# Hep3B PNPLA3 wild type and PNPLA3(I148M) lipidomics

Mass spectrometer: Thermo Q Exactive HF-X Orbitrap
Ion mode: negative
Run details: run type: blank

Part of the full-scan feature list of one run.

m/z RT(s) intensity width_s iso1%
458.392 1319 4.0e4 61 -
525.452 1319 3.3e4 45 -
298.957 1319 3.0e4 10 -
243.196 1319 3.0e4 7 -
730.657 1319 2.7e4 17 -
1097.972 1319 2.7e4 7 -
525.491 1319 2.1e4 7 -
801.807 1319 3.0e4 6 -
210.916 1320 5.5e4 4 -
795.589 1320 3.1e4 23 -
368.907 1320 2.8e4 12 -
229.108 1320 2.6e4 17 -
577.557 1320 2.1e4 9 -
273.981 1321 4.9e4 24 -
510.881 1321 4.8e4 150 -
860.889 1321 3.8e4 9 -
503.936 1321 3.0e4 14 -
261.010 1321 2.9e4 15 -
426.921 1321 2.0e4 7 -
823.812 1322 5.6e4 68 -
776.795 1322 5.5e4 67 -
595.568 1322 3.6e4 6 -
359.071 1322 3.5e4 5 -
441.395 1322 3.5e4 26 -
493.463 1322 3.5e4 43 -
470.972 1323 6.3e4 28 -
773.776 1323 4.1e4 24 -
1018.841 1323 3.7e4 14 -
717.612 1323 3.6e4 34 -
522.986 1323 3.5e4 4 -
355.322 1323 2.8e4 57 -
581.138 1323 2.7e4 13 -
650.516 1324 3.9e4 52 -
522.914 1324 3.5e4 5 -
874.906 1324 2.7e4 8 -
824.817 1325 4.4e4 29 -
249.032 1326 7.0e4 18 -
538.960 1326 7.0e4 99 -
505.939 1326 4.1e4 21 -
248.969 1326 3.8e4 16 -
623.599 1326 3.7e4 8 -
859.885 1327 5.2e4 84 -
1013.878 1327 3.5e4 9 -
313.239 1327 2.9e4 9 -
308.916 1327 2.6e4 10 -
299.259 1327 2.5e4 4 -
248.948 1328 5.3e4 24 -
1030.876 1328 3.4e4 12 -
226.985 1328 3.2e4 41 -
247.819 1328 2.8e4 14 -
401.925 1328 2.7e4 10 -
762.779 1329 7.2e4 110 -
817.839 1329 6.9e4 78 -
689.718 1329 3.6e4 29 -
888.921 1329 3.6e4 12 -
807.779 1329 3.4e4 7 -
661.686 1329 3.1e4 19 -
541.446 1329 2.8e4 10 -
223.028 1329 2.4e4 8 -
831.854 1329 6.0e4 103 82
745.744 1329 4.0e4 41 -
801.806 1329 3.6e4 22 -
1154.034 1329 3.3e4 8 -
245.901 1329 2.3e4 10 -
665.621 1329 2.2e4 6 -
731.766 1330 4.2e4 64 70
1008.901 1331 3.2e4 26 -
497.458 1331 3.1e4 18 -
651.630 1331 3.1e4 8 -
387.011 1331 2.8e4 12 -
454.999 1332 3.4e4 13 -
203.060 1332 3.3e4 26 -
646.857 1332 3.0e4 23 -
479.447 1332 3.0e4 12 -
537.434 1332 2.2e4 6 -
374.907 1333 5.9e4 121 -
717.749 1333 4.0e4 78 -
717.715 1333 3.2e4 7 -
907.905 1333 2.9e4 15 -
286.027 1334 7.3e4 121 -
773.813 1334 5.3e4 93 -
851.843 1334 5.3e4 69 50
525.452 1334 2.9e4 8 -
633.656 1334 2.6e4 6 -
362.941 1334 2.5e4 47 -
483.470 1334 2.4e4 14 -
211.097 1335 5.5e4 21 -
804.827 1335 5.2e4 79 -
239.129 1335 4.8e4 16 -
280.898 1335 4.1e4 44 -
688.957 1335 4.0e4 25 -
752.720 1335 4.0e4 57 -
507.478 1335 3.7e4 45 -
469.426 1335 3.6e4 51 -
299.980 1335 3.4e4 20 -
506.982 1335 3.3e4 11 -
735.723 1335 3.3e4 23 -
819.815 1335 3.2e4 11 -
705.573 1335 2.9e4 6 -
1098.976 1335 2.8e4 10 -
560.443 1335 2.7e4 14 -
748.764 1336 6.9e4 74 -
845.870 1336 6.1e4 88 -
227.092 1336 4.8e4 13 -
791.786 1336 4.1e4 32 -
678.548 1336 3.3e4 42 -
522.986 1336 2.9e4 15 -
248.888 1337 6.2e4 52 -
271.228 1337 4.1e4 32 -
407.169 1337 4.0e4 64 -
456.414 1337 3.7e4 33 -
874.905 1337 3.3e4 16 -
829.838 1337 3.0e4 7 -
528.452 1337 2.7e4 8 -
248.891 1338 5.9e4 18 -
486.003 1338 3.1e4 10 -
245.901 1338 2.7e4 5 -
423.384 1338 2.7e4 5 -
212.999 1338 2.2e4 4 -
570.518 1339 4.4e4 20 -
841.626 1339 3.8e4 16 -
645.151 1339 3.4e4 49 -
759.797 1340 5.0e4 103 -
721.586 1340 4.6e4 17 -
599.508 1340 4.4e4 12 -
792.860 1340 3.6e4 16 -
763.754 1340 3.4e4 7 -
503.882 1340 3.4e4 15 -
451.416 1340 2.9e4 20 -
454.998 1340 2.8e4 7 -
731.730 1340 2.6e4 10 -
682.620 1340 2.2e4 8 -
215.165 1340 1.9e4 9 -
790.811 1341 5.5e4 136 -
745.781 1341 5.0e4 67 -
384.950 1341 2.4e4 11 -
803.823 1342 7.2e4 80 -
672.861 1342 3.7e4 24 -
299.259 1342 3.7e4 11 -
595.568 1342 3.6e4 27 -
226.911 1342 3.2e4 19 -
359.071 1342 3.0e4 9 -
759.760 1342 2.7e4 10 -
485.403 1342 2.5e4 7 -
248.980 1342 2.4e4 13 -
486.423 1343 5.7e4 56 -
787.829 1343 5.1e4 66 -
553.502 1343 4.2e4 42 -
615.503 1343 4.0e4 52 -
801.844 1343 3.8e4 6 -
730.657 1343 2.8e4 14 -
233.936 1343 2.4e4 11 -
430.069 1344 5.5e4 50 -
846.874 1344 4.9e4 40 -
831.647 1344 3.9e4 13 -
774.645 1344 3.4e4 7 -
313.238 1344 3.3e4 13 -
807.779 1344 3.2e4 9 -
653.609 1344 3.1e4 11 -
283.945 1344 2.1e4 9 -
818.842 1345 4.8e4 40 -
215.129 1345 3.7e4 88 -
543.445 1345 3.3e4 14 -
797.744 1345 3.1e4 7 -
546.926 1345 2.8e4 20 -
386.940 1345 2.8e4 7 -
257.176 1345 2.4e4 12 -
317.232 1345 2.4e4 7 -
362.876 1345 2.1e4 10 -
915.949 1345 3.3e4 11 -
341.306 1345 3.3e4 18 -
1008.901 1345 2.9e4 9 -
1030.875 1345 2.2e4 6 -
204.041 1346 4.4e4 134 -
525.452 1346 3.0e4 5 -
430.928 1346 2.1e4 6 -
761.605 1347 6.5e4 57 -
773.776 1347 3.8e4 14 -
369.337 1348 6.1e4 17 -
873.901 1348 5.5e4 27 -
707.692 1348 4.9e4 12 -
302.833 1348 3.0e4 4 -
212.999 1348 2.7e4 13 -
796.785 1348 2.7e4 7 -
368.908 1348 2.6e4 4 -
249.034 1349 5.6e4 30 -
604.872 1349 3.9e4 17 -
330.036 1349 3.6e4 41 -
479.447 1349 3.3e4 6 -
242.498 1349 2.8e4 4 -
472.407 1349 2.7e4 4 -
591.573 1349 2.6e4 10 -
692.856 1349 2.4e4 6 -
581.138 1349 2.1e4 9 -
521.494 1350 3.4e4 41 -
297.925 1350 2.1e4 4 -
207.088 1350 2.1e4 8 -
226.965 1351 5.0e4 12 -
593.444 1351 4.1e4 11 -
795.635 1351 3.6e4 48 -
